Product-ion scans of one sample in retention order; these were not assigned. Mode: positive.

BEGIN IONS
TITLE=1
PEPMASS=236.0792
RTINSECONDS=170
109.0012 15
109.1034 17
110.0714 17
115.0760 18
133.0922 15
135.1270 14
151.1126 18
161.0965 39
162.9754 21
165.9728 15
167.1160 14
175.2103 17
179.1401 15
184.0732 16
184.9839 15
188.0972 14
190.9655 16
192.0629 23
193.0524 20
196.0939 17
201.1689 18
211.1490 15
212.0809 14
220.1056 16
222.0283 16
226.0903 15
227.0531 14
234.0764 24
234.1093 100
END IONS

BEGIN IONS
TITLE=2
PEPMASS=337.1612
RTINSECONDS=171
97.0318 30
105.0700 43
117.0694 28
124.0768 31
127.0350 31
142.0865 100
146.1118 30
150.0909 65
157.0990 29
159.1228 37
165.8377 31
167.0912 31
173.9879 28
174.1153 40
177.0559 30
178.0884 49
179.1082 45
196.0928 33
198.1131 37
199.1102 31
199.1452 32
224.1262 31
229.0749 28
253.2288 31
257.1187 29
259.1004 31
266.1384 28
283.2148 31
286.1903 29
299.0745 32
317.1353 36
320.2130 28
325.6939 30
334.1351 29
335.1490 38
335.1787 58
END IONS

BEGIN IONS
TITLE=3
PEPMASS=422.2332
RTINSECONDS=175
142.0899 8
149.0967 7
166.0844 20
189.0621 8
198.1159 8
208.0940 12
213.0785 9
219.1088 8
222.1111 24
223.1345 10
223.1678 9
236.1319 10
236.2040 7
241.1061 8
245.2011 8
250.1070 15
263.1670 12
269.1608 9
282.1283 9
284.1004 9
296.1294 7
305.1381 9
315.2338 12
318.1902 8
333.1988 9
350.0818 7
361.2043 8
363.1785 7
376.8283 9
393.1720 8
405.2365 9
406.2246 7
419.1635 9
419.2073 9
419.2445 12
420.2359 100
END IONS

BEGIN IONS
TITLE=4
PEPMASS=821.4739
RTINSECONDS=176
128.0797 3
137.0602 2
163.1125 2
164.0744 3
166.0817 2
179.0665 3
222.1187 4
223.1308 2
283.0652 3
284.1607 3
286.9646 2
333.1717 3
338.9817 3
346.1398 3
358.2061 3
406.1928 2
408.2411 2
416.1931 3
418.2164 2
420.1775 3
420.2361 43
421.2425 22
422.2502 100
422.3742 4
423.2555 24
424.2510 4
426.2141 3
443.1658 3
448.1300 2
452.2125 3
475.2942 3
517.1837 3
538.1962 3
591.1835 3
668.1635 3
706.6231 3
END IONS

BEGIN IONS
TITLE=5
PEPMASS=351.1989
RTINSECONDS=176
95.0858 28
99.0806 26
128.0640 27
131.0873 26
133.1040 25
135.1061 27
138.0590 25
140.0672 28
144.1014 25
147.0814 29
151.0783 26
155.0831 46
161.1090 30
162.9805 27
163.1202 27
164.0770 25
170.1074 27
171.0793 54
187.1195 28
191.0809 32
202.0631 31
209.1416 25
213.1309 33
216.0672 25
217.0846 26
230.1677 30
240.2081 27
260.0586 28
264.1039 33
281.2140 28
290.1454 37
307.1642 38
334.1785 26
335.2122 27
349.1327 32
349.1962 100
END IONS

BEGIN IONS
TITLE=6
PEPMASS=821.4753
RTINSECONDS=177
97.0298 4
121.1030 3
166.0865 5
207.0981 3
221.1141 3
222.1122 6
223.1329 4
253.0917 3
265.0877 3
276.1260 3
303.1965 3
320.1808 3
334.1546 3
336.1964 3
353.1074 3
371.1859 3
395.1788 3
402.2220 4
418.2183 4
420.2371 45
421.1913 3
421.2380 14
422.0229 3
422.2527 100
423.1476 4
423.2527 27
424.1233 3
424.2575 8
425.2100 4
425.2599 3
434.1940 5
460.1667 3
463.2018 5
505.2835 3
506.1317 3
558.2446 5
END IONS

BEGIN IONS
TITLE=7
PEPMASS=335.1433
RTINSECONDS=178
97.0651 20
126.0949 22
132.0938 22
135.0784 25
142.0872 29
155.0892 37
164.9370 20
180.0786 19
185.1950 20
187.1168 20
189.1662 19
195.1255 23
199.1423 25
228.1225 25
235.1427 22
240.0757 20
244.1305 20
256.0714 100
257.0723 29
258.0658 45
258.9402 20
259.1708 23
260.1422 21
269.1992 19
284.0973 23
288.1490 20
299.2034 31
301.1884 25
307.1447 20
315.1969 25
327.0919 20
332.2635 23
333.1123 20
333.1624 40
333.2012 24
333.2632 27
END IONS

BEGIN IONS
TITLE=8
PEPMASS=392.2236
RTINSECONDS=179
95.0527 34
98.9776 32
130.0551 33
144.1009 32
149.0243 41
156.0184 35
158.0828 39
162.0927 32
163.1151 37
166.0863 31
177.0881 73
179.1079 37
187.0800 38
187.1466 35
203.1091 35
207.0985 100
210.1410 37
216.0590 32
217.0830 35
226.0541 34
233.1160 32
242.1235 34
254.0396 38
272.8890 32
282.1187 33
283.1527 61
295.1818 35
316.1563 33
323.0456 32
334.8915 37
341.7307 34
360.6682 34
367.2618 32
389.1942 47
390.1897 97
390.2601 58
END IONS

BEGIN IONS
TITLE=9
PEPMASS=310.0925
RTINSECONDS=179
86.8729 26
109.0634 21
109.1012 63
111.0461 21
123.0792 21
129.0791 23
131.0872 44
142.0849 100
144.1042 36
147.1185 24
151.0782 23
155.1078 39
159.1151 34
170.0762 35
176.1039 27
183.1079 26
183.1456 27
187.1166 24
192.1024 21
198.0683 22
210.1093 22
210.1352 22
218.1544 21
233.1229 21
239.1355 32
239.1731 36
239.2346 24
247.1427 28
267.1325 25
275.1955 52
276.2085 28
291.1988 24
292.1679 32
292.1952 24
295.2023 23
308.1495 76
END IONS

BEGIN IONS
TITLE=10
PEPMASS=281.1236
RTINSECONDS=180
94.0815 64
107.0491 36
108.9574 41
111.1153 40
114.0547 39
129.0700 49
142.0884 66
153.0211 37
153.1270 52
154.1034 38
158.9620 39
180.1078 48
198.1523 45
209.0834 45
211.1227 41
213.0611 47
219.1122 50
220.1319 40
223.0960 85
224.1140 38
225.1068 47
228.1227 39
231.0861 41
234.1233 61
234.1568 40
237.1161 46
247.2459 53
252.1371 92
262.1271 100
263.1336 65
265.1880 37
266.1738 38
269.0312 37
279.1051 38
279.1375 44
279.1990 43
END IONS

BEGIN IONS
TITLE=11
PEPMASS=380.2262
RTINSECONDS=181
95.9218 17
111.0441 15
135.0806 15
142.0871 72
144.1027 34
153.1221 19
160.1231 15
165.1031 21
166.0847 22
173.0993 15
180.0652 15
182.1195 21
191.0709 18
191.1415 24
203.0581 18
207.8775 17
219.1423 16
221.1566 26
229.1607 15
235.1108 16
247.0959 16
275.1418 19
280.1307 17
305.1291 17
305.2542 15
318.1584 15
324.6640 15
330.0959 15
334.2076 16
348.1230 19
360.2193 30
362.2367 52
363.2323 24
364.2443 24
378.1537 100
378.2245 78
END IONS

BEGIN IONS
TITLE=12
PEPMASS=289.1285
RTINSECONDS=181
103.0566 7
109.0219 7
119.0429 8
133.0994 8
140.1096 7
141.0744 7
147.1186 8
150.0538 8
151.0367 9
158.9872 7
160.1483 7
165.0954 8
173.0365 8
179.1533 7
182.0637 7
191.0589 8
204.1024 45
205.1087 10
210.0885 12
210.1296 8
214.0468 8
219.1413 7
229.1196 8
230.1194 9
231.1346 12
237.1928 7
238.0945 8
242.0463 7
242.1189 20
246.1242 8
246.9395 7
256.1560 8
261.1281 8
270.1119 100
271.1157 8
287.1215 30
END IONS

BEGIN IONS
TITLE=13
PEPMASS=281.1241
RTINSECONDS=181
125.0957 47
130.0706 43
142.0757 76
144.1010 49
146.0684 51
153.0926 51
158.9772 48
161.0610 55
162.9815 58
165.0699 48
173.0391 42
175.0522 52
177.9968 49
179.0468 44
181.0918 55
189.1333 43
193.0661 45
197.0449 42
208.1186 42
220.1143 44
221.0805 62
222.0104 46
226.0661 45
226.0901 42
238.1190 46
248.0945 45
251.0646 59
252.1366 100
252.2608 66
253.1400 76
254.1127 44
255.1127 50
260.1228 42
261.1538 43
266.0668 51
271.8647 44
END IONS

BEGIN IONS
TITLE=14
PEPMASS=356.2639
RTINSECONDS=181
124.9914 21
129.0543 27
130.0892 24
142.0861 25
151.0371 22
153.0901 24
154.0856 46
157.0390 22
157.0789 26
165.1286 22
168.1488 22
169.0931 27
170.1905 25
200.0388 22
200.0979 24
212.0952 23
213.1076 22
228.1212 28
229.1487 22
233.1838 24
255.8663 25
261.1474 22
267.0670 25
277.1452 30
308.1754 42
313.1815 29
324.2340 37
336.6708 23
338.2305 100
338.2592 33
339.2326 28
344.1367 24
353.2250 27
353.2634 25
354.2271 68
354.2771 40
END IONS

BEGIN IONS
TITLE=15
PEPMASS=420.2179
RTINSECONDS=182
114.0624 15
120.0458 18
133.0009 15
144.1001 25
162.0651 14
164.0746 15
166.0892 43
169.0842 16
177.0888 17
208.1003 15
217.0877 14
218.0855 16
222.1133 27
237.0724 20
247.1399 15
263.0351 15
267.0643 17
283.1596 29
288.1323 16
297.0995 15
300.1353 15
343.1545 15
347.1997 15
350.6782 15
363.2435 17
368.1475 15
381.2523 16
399.2508 33
400.2611 20
401.2652 19
402.2276 15
417.1968 28
417.2113 18
417.2233 22
417.2794 20
418.2175 100
END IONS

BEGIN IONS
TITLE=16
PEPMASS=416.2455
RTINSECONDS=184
99.1082 8
114.0516 10
123.0786 15
135.0875 10
142.0890 47
143.0871 9
144.1020 27
151.0708 9
163.1455 10
166.0827 19
175.1521 8
176.1144 9
207.1300 10
219.0982 19
221.1170 13
222.1087 9
228.1183 13
233.1136 8
252.1152 10
255.1029 9
262.1402 15
266.1433 10
280.1205 13
280.1529 11
281.0936 9
281.1603 11
323.1599 10
324.1816 9
338.1615 8
352.2925 8
356.1492 9
380.2440 44
398.2540 100
399.2599 16
400.2636 13
409.2223 9
END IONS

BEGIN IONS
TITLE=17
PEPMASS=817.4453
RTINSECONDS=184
105.0718 2
195.0419 2
221.1210 4
222.1090 4
228.1316 2
233.1471 4
250.1029 4
278.0432 2
310.1081 2
335.0152 2
353.0435 2
375.1808 2
391.1704 2
391.2147 2
392.2335 3
402.2245 3
404.1710 3
406.1813 3
407.1733 3
408.2307 3
415.1779 2
418.2161 9
420.2343 100
421.2397 26
422.2441 17
423.2003 2
423.2548 2
434.2855 2
438.2479 4
453.2191 2
471.2256 2
473.2489 2
482.2633 3
492.2364 2
684.2627 2
814.3633 3
END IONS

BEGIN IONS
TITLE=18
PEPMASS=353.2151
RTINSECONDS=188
114.0571 13
116.0686 10
139.1172 7
142.0861 22
143.0874 7
144.1028 24
153.1252 12
158.0875 7
160.1302 8
163.1426 7
165.1333 7
174.0319 7
191.1424 13
193.0932 8
202.0354 7
209.1530 11
210.1624 8
251.1333 8
259.1732 9
264.1926 8
278.1854 8
278.2086 9
297.1670 11
314.1754 7
315.1880 13
320.2216 45
324.0576 8
334.2010 8
334.2370 26
336.2238 13
336.2527 16
338.0658 7
338.2324 72
342.7274 8
348.7831 7
351.2145 100
END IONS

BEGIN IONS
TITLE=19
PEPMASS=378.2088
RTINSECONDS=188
109.0650 39
123.1165 39
142.0870 100
144.0982 43
149.0566 45
152.0797 38
155.0207 47
177.1294 43
179.0729 41
179.1208 47
185.0645 56
193.1595 38
204.0993 42
207.0899 38
207.1344 68
223.1495 47
235.9712 40
236.1179 41
250.1046 40
265.1614 71
304.1212 52
304.1607 55
318.1752 45
331.1224 44
345.1699 49
348.2149 43
353.2036 43
353.2448 41
361.1889 41
362.2223 63
363.2383 48
369.0322 44
375.2086 42
376.1797 62
376.1993 42
376.2103 50
END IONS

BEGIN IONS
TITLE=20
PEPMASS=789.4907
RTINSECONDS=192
140.0382 4
159.1971 5
167.1484 5
222.1109 4
270.1111 5
282.1440 6
337.2533 5
349.2096 5
366.2672 5
378.1755 4
378.2257 5
401.2109 4
404.2337 17
406.2562 100
407.2181 8
407.2568 29
408.2334 10
408.2614 15
410.2245 6
417.9597 5
418.2212 5
422.2451 9
423.2394 6
433.2270 6
434.2082 7
434.2776 6
434.3251 6
436.2250 8
448.2668 5
462.1904 4
463.1992 5
482.7550 5
493.2588 5
546.2729 5
570.3257 5
787.4438 5
END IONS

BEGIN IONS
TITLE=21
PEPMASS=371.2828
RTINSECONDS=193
89.9477 7
93.0745 6
97.0567 6
128.1051 6
129.9887 6
131.0729 6
142.0874 13
144.1021 35
146.0363 6
148.0108 6
153.1287 6
154.0903 6
154.9683 6
159.1193 6
172.0984 43
173.0990 19
190.1075 100
191.1113 22
193.0789 6
204.1443 6
206.1589 6
230.1528 6
234.1435 6
237.0843 6
237.1609 6
248.1747 7
252.1678 6
275.1964 6
276.1675 6
281.1057 9
291.1473 6
305.1301 7
321.0304 6
327.1981 6
331.1577 6
338.2379 7
END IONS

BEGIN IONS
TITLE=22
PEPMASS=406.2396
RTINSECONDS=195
121.0982 6
123.0368 6
133.1081 6
144.0968 6
145.1004 6
161.1310 7
164.0698 6
166.0854 11
167.0895 7
169.0988 6
191.0608 6
203.2047 6
221.0931 10
221.1151 8
221.1536 6
222.1073 21
228.1039 7
237.1275 8
250.1115 7
263.2370 7
273.1444 8
307.1503 6
316.6577 6
322.1654 8
329.1699 6
334.1627 9
345.1695 6
356.2307 7
362.1618 6
377.1244 8
386.6690 7
387.2051 6
390.2295 6
403.2459 10
404.2385 100
404.2896 9
END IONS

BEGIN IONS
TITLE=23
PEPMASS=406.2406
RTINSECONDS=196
121.0485 3
139.0395 3
139.1099 3
142.0975 2
145.0692 3
151.0556 3
161.1006 2
164.0656 4
166.0829 14
176.0699 3
183.0763 2
205.1189 7
209.1061 2
221.1043 3
222.1068 7
235.1433 3
248.1028 3
273.1476 3
286.1046 3
305.1311 2
334.1620 7
366.2583 4
368.2447 3
373.1630 3
373.2223 3
376.1988 3
387.2584 4
403.2441 10
404.2399 100
END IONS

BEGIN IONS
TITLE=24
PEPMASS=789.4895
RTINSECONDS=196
166.0034 1
166.0853 3
205.1177 2
221.1051 3
222.1105 3
282.7227 1
288.9384 1
319.1477 1
352.1643 1
362.1843 1
383.3623 1
390.2192 2
391.2201 2
391.2555 2
392.1966 1
392.2429 4
393.2431 2
402.2203 1
404.1455 1
404.2395 48
405.2431 21
406.2560 100
407.1550 1
407.2609 26
408.2603 8
409.2374 2
418.2189 11
419.2212 3
420.2304 2
421.2271 2
423.2538 2
439.2233 1
466.2747 1
471.2152 1
786.3741 1
787.4681 2
END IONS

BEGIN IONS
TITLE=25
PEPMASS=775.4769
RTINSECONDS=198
166.0835 5
193.1208 1
222.1101 5
253.1072 1
374.2286 1
390.2259 3
390.2646 1
391.2410 2
392.2410 64
393.2445 19
394.2435 3
395.2309 1
404.2043 10
404.2416 12
405.2054 3
405.2424 4
406.2566 100
407.2086 1
407.2597 29
408.2600 5
409.2052 1
418.2173 2
END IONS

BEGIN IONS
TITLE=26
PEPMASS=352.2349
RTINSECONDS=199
93.0747 29
109.1004 28
121.1036 26
125.0354 25
135.0732 28
144.0049 29
144.1010 49
145.1063 46
152.0672 26
154.0154 26
155.0850 27
158.0873 41
163.1503 33
166.0932 29
172.0998 26
177.1345 25
183.1504 25
191.0829 29
191.1406 26
209.1563 26
211.0902 32
240.0346 26
260.1571 27
260.1973 25
270.1508 26
277.0956 41
288.1613 28
293.2153 26
333.7021 33
334.2387 51
336.2253 35
336.2615 37
347.1128 29
349.1855 47
349.7495 28
350.2072 100
END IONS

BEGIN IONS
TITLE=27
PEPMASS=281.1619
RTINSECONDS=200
55.9986 77
90.9507 64
134.0670 53
137.0970 63
159.1120 51
178.1262 47
180.0938 51
189.1298 46
196.1070 53
200.1140 72
203.0976 88
208.1120 55
210.0971 67
221.1152 52
223.1344 46
224.1491 57
234.1317 52
235.1404 54
235.1709 53
236.0963 59
237.1256 72
237.1919 49
240.0614 59
243.0679 59
244.0863 47
245.1380 64
251.1110 59
252.1417 93
263.1314 52
265.1774 46
279.0939 57
279.1163 80
279.1428 47
279.1906 100
END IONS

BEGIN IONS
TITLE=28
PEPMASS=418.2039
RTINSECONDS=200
109.0604 19
121.0536 39
141.0866 23
142.0845 58
144.1026 23
145.1244 20
149.0191 22
156.9587 25
166.0846 37
167.1487 21
179.0860 21
192.0770 20
204.1026 28
212.1031 20
219.1024 82
220.1058 41
222.1092 30
238.1458 23
241.0057 20
250.1419 50
252.0829 21
254.1381 21
264.2969 20
265.0802 25
268.1174 27
278.1400 100
289.1821 36
299.1454 23
305.1661 22
339.6878 21
350.2147 20
379.1827 30
398.2542 32
415.2066 24
415.2512 26
416.2096 47
END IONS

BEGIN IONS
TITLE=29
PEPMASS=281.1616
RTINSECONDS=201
113.0230 51
123.1185 50
137.0690 59
152.0206 51
157.1606 67
160.0695 47
163.9719 47
167.0741 65
173.0462 58
179.0700 66
182.1152 68
186.8575 46
197.0664 46
198.1095 52
199.1498 47
203.0516 62
209.0816 67
210.0883 75
211.1032 50
212.1088 62
223.1700 60
234.1225 50
236.0975 56
237.1155 96
237.1918 70
245.2282 63
247.1636 47
252.1376 76
253.1400 83
260.1377 50
262.0891 52
271.1391 48
279.0916 47
279.1182 100
279.1644 60
279.1913 85
END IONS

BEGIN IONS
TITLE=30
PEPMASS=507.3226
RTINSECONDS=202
111.0478 25
127.1129 23
128.1049 22
137.0623 22
142.0848 27
142.1154 22
144.1008 47
148.0558 23
156.1006 100
170.0678 23
175.1476 30
193.1648 27
212.0770 26
213.1125 22
221.1546 30
222.1592 25
248.1781 23
249.1445 98
250.1030 40
250.1313 27
271.1391 23
280.1462 24
281.1715 43
285.1801 23
290.2148 30
309.1828 24
345.1435 23
354.2321 29
364.2449 33
365.2729 24
382.7200 22
408.8508 31
457.1140 23
472.2697 24
504.2320 22
505.3253 43
END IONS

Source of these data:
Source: Cyanobacteria
MS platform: maXis
Preparation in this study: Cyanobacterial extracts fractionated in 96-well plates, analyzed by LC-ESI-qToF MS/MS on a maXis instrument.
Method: LC-ESI-qToF MS/MS, maXis
Title: Cyanobacteria
